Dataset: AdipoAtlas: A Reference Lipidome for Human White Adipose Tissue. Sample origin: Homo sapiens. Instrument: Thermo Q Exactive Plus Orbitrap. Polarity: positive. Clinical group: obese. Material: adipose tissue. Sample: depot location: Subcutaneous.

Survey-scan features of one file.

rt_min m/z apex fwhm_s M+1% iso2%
25.92 214.090 2.9e8 30 - -
25.92 158.027 2.0e7 12 7 -
25.92 231.116 1.0e7 624 - -
26.04 158.027 2.0e7 5 - -
26.10 141.000 5.9e6 5 - -
26.11 158.027 1.8e7 2 - -
26.16 158.027 2.1e7 7 7 -
26.18 141.000 6.1e6 4 - -
26.24 141.000 6.3e6 4 - -
26.26 100.076 7.4e6 9 - -
26.33 100.076 6.2e6 5 - -
26.41 158.027 1.9e7 7 - -
26.52 141.000 5.8e6 3 - -
26.61 100.076 7.0e6 14 - -
26.63 158.027 2.0e7 10 - -
26.63 100.076 6.0e6 5 - -
26.72 214.090 2.9e8 36 - -
26.72 158.027 2.1e7 7 - -
26.72 141.000 6.2e6 6 - -
26.81 158.027 2.1e7 11 - -
26.82 100.076 6.7e6 5 - -
26.84 141.000 6.3e6 6 - -
26.88 100.076 7.6e6 15 - -
26.90 141.000 6.1e6 2 - -
26.94 158.027 2.0e7 6 - -
26.95 141.000 6.0e6 5 - -
27.01 141.000 6.1e6 5 - -
27.08 158.027 2.0e7 5 - -
27.15 141.000 6.1e6 3 - -
27.26 158.027 1.9e7 4 - -
27.38 141.000 5.8e6 3 - -
27.39 214.090 2.8e8 53 - -
27.39 158.027 2.0e7 7 7 -
27.39 216.085 1.3e7 20 - -
27.45 226.951 5.9e6 14 - -
27.49 144.982 1.6e7 4 - -
27.49 146.980 7.3e6 3 10 -
27.53 125.986 7.8e6 3 - -
27.54 158.027 1.8e7 4 - -
27.54 121.966 7.2e6 3 - -
27.55 144.982 1.4e8 2 - -
27.55 146.980 5.5e7 3 6 -
27.58 103.956 3.3e7 4 2 -
27.58 121.966 1.5e7 3 - -
27.59 145.017 7.6e6 7 6 -
27.61 186.044 1.2e7 9 6 -
27.62 105.954 1.6e7 3 - -
27.63 167.013 6.7e6 6 - -
27.64 123.965 1.1e7 5 - -
27.65 103.956 5.2e7 5 3 52
27.65 125.986 2.0e7 9 3 -
27.65 167.013 8.0e6 6 5 -
27.66 144.982 3.7e8 2 0 48
27.66 164.013 3.0e7 14 6 43
27.67 121.966 2.7e7 5 - -
27.67 123.965 1.3e7 2 - -
27.68 144.982 3.8e8 2 0 -
27.70 147.984 8.6e6 4 - -
27.71 103.956 6.3e7 4 - -
27.71 121.966 3.1e7 3 2 -
27.71 125.986 1.2e7 5 - -
27.72 144.982 4.1e8 4 5 46
27.72 105.954 2.8e7 2 - -
27.74 105.954 2.3e7 4 - -
27.76 146.980 1.8e8 13 5 -
27.76 216.085 7.6e6 11 - -
27.77 103.956 5.9e7 6 - -
27.79 144.982 3.7e8 6 - -
27.79 103.956 5.0e7 2 2 -
27.84 144.982 2.9e8 7 - -
27.84 103.956 4.3e7 3 - -
27.84 121.966 2.2e7 3 - -
27.84 105.954 1.9e7 4 - -
27.84 147.984 5.9e6 13 - -
27.86 105.954 1.6e7 6 3 -
27.96 144.982 1.9e8 4 - -
27.97 144.982 1.8e8 2 - -
27.97 146.980 8.7e7 6 - -
27.99 103.956 2.4e7 2 - -
27.99 105.954 1.1e7 11 - -
28.01 103.956 2.7e7 11 - -
28.02 144.982 1.6e8 8 - -
28.03 144.982 1.5e8 2 - -
28.05 146.980 6.2e7 4 - -
28.06 158.027 8.5e6 11 - -
28.08 121.966 8.9e6 6 - -
28.13 146.980 5.4e7 5 - -
28.16 144.982 1.1e8 7 - -
28.16 158.027 7.3e6 3 - -
28.16 103.956 1.4e7 7 - -
28.18 146.980 4.6e7 4 - -
28.19 158.027 7.3e6 4 7 -
28.23 100.076 6.1e6 8 - -
28.24 146.980 3.7e7 4 - -
28.25 144.982 8.0e7 6 - -
28.25 158.027 6.8e6 2 - -
28.27 103.956 9.3e6 2 - -
28.30 146.980 3.3e7 7 - -
28.30 103.956 1.0e7 4 - -
28.31 158.027 7.4e6 6 7 -
28.34 144.982 6.9e7 3 - -
28.35 144.982 6.1e7 2 - -
28.37 103.956 8.8e6 5 - -
28.42 103.956 7.0e6 4 - -
28.43 158.027 7.7e6 8 6 -
28.44 103.956 7.8e6 9 - -
28.50 146.980 2.3e7 11 5 -
28.51 144.982 4.9e7 4 - -
28.55 158.027 7.5e6 8 6 4
28.57 144.982 4.4e7 5 0 -
28.66 144.982 3.9e7 6 - -
28.67 146.980 1.7e7 5 - -
28.68 158.027 7.4e6 9 7 5
28.73 144.982 3.5e7 7 - -
28.83 146.980 1.4e7 5 - -
28.86 144.982 3.0e7 7 5 42
28.95 144.982 2.8e7 5 - -
28.98 146.980 1.2e7 10 - -
29.01 158.027 7.5e6 22 7 -
29.09 144.982 2.5e7 8 - -
29.19 146.980 9.9e6 5 5 -
29.20 144.982 2.2e7 5 - -
29.21 158.027 8.1e6 4 6 5
29.27 146.980 9.7e6 3 - -
29.31 144.982 2.1e7 5 - -
29.31 158.027 6.8e6 5 - -
29.32 146.980 9.4e6 3 - -
29.36 144.982 2.1e7 5 4 45
29.43 144.982 1.9e7 2 - -
29.44 144.982 1.8e7 2 - -
29.44 158.027 7.0e6 3 - -
29.50 144.982 1.9e7 5 5 46
29.55 144.982 1.8e7 3 - -
29.63 144.982 1.7e7 5 - -
29.72 144.982 1.7e7 3 - -
29.76 158.027 7.1e6 8 - -
29.83 146.980 7.4e6 7 - -
29.88 144.982 1.6e7 11 5 45
29.90 100.076 5.8e6 10 - -
29.94 146.980 6.6e6 4 - -
30.01 146.980 7.0e6 6 - -
30.09 146.980 7.0e6 5 5 -
30.16 158.027 6.7e6 4 7 -
30.19 144.982 1.5e7 5 - -
30.21 158.027 6.3e6 4 - -
30.30 146.980 6.6e6 5 - -
30.31 144.982 1.5e7 3 - -
30.33 100.076 5.9e6 8 - -
30.35 158.027 6.2e6 3 - -
30.39 144.982 1.4e7 9 - -
30.40 158.027 6.5e6 2 - -
30.42 146.980 6.4e6 8 - -
30.46 158.027 7.2e6 7 7 5
30.52 144.982 1.3e7 3 5 -
30.55 158.027 6.9e6 10 6 -
30.58 146.980 6.3e6 3 - -
30.60 144.982 1.4e7 5 - -
30.60 146.980 6.0e6 2 - -
30.68 144.982 1.3e7 4 - -
30.71 158.027 7.0e6 2 7 1
30.74 158.027 7.1e6 2 7 4
30.82 144.982 1.1e7 3 - -
30.88 144.982 1.3e7 10 - -
30.90 158.027 6.8e6 7 7 5
30.96 144.982 1.3e7 3 - -
30.96 100.076 6.3e6 8 - -
30.96 146.980 6.0e6 7 - -
31.00 158.027 6.8e6 8 7 5
31.04 144.982 1.3e7 8 - -
31.22 158.027 6.9e6 7 7 4
31.29 158.027 7.1e6 6 - -
31.30 144.982 1.1e7 3 - -
31.33 144.982 1.2e7 3 - -
31.39 144.982 1.2e7 7 - -
31.44 158.027 7.1e6 10 - -
31.46 100.076 6.0e6 12 - -
31.49 144.982 1.2e7 3 - -
31.59 144.982 1.2e7 3 - -
31.60 158.027 7.3e6 4 - -
31.61 144.982 1.2e7 3 - -
31.69 100.076 6.0e6 4 - -
31.73 144.982 1.2e7 7 - -
31.75 158.027 7.0e6 16 7 -
31.77 100.076 5.9e6 5 - -
31.82 144.982 1.2e7 4 - -
31.87 144.982 1.1e7 8 - -
31.96 144.982 1.1e7 2 - -
32.02 144.982 1.0e7 3 - -
32.11 158.027 6.0e6 4 - -
32.18 158.027 6.3e6 4 - -
32.23 100.076 5.9e6 8 - -
32.24 144.982 1.1e7 8 - -
32.47 158.027 7.0e6 19 - -
32.58 144.982 1.1e7 11 - -
32.59 158.027 7.2e6 9 - -
32.69 144.982 1.1e7 8 - -
32.82 144.982 1.0e7 7 - -
32.86 158.027 6.8e6 5 7 4
32.89 158.027 6.4e6 3 - -
32.94 158.027 6.7e6 12 - -
32.95 144.982 1.0e7 7 - -
32.97 100.076 6.1e6 7 - -
32.98 198.185 1.1e7 70 14 -
33.05 144.982 1.1e7 7 - -
33.14 144.982 1.1e7 7 - -
33.19 158.027 6.6e6 6 7 5
33.24 144.982 1.0e7 4 - -
33.27 144.982 1.1e7 4 - -
33.27 100.076 5.9e6 4 - -
33.44 144.982 1.0e7 7 5 -
33.46 158.027 7.5e6 5 - -
33.48 144.982 1.0e7 6 - -
33.53 214.090 1.1e8 153 - -
33.53 158.027 7.7e6 5 - -
33.72 144.982 1.1e7 5 - -
33.75 144.982 1.0e7 4 - -
33.80 144.982 1.0e7 5 5 -
33.80 100.076 5.9e6 9 - -
33.84 158.027 6.8e6 8 - -
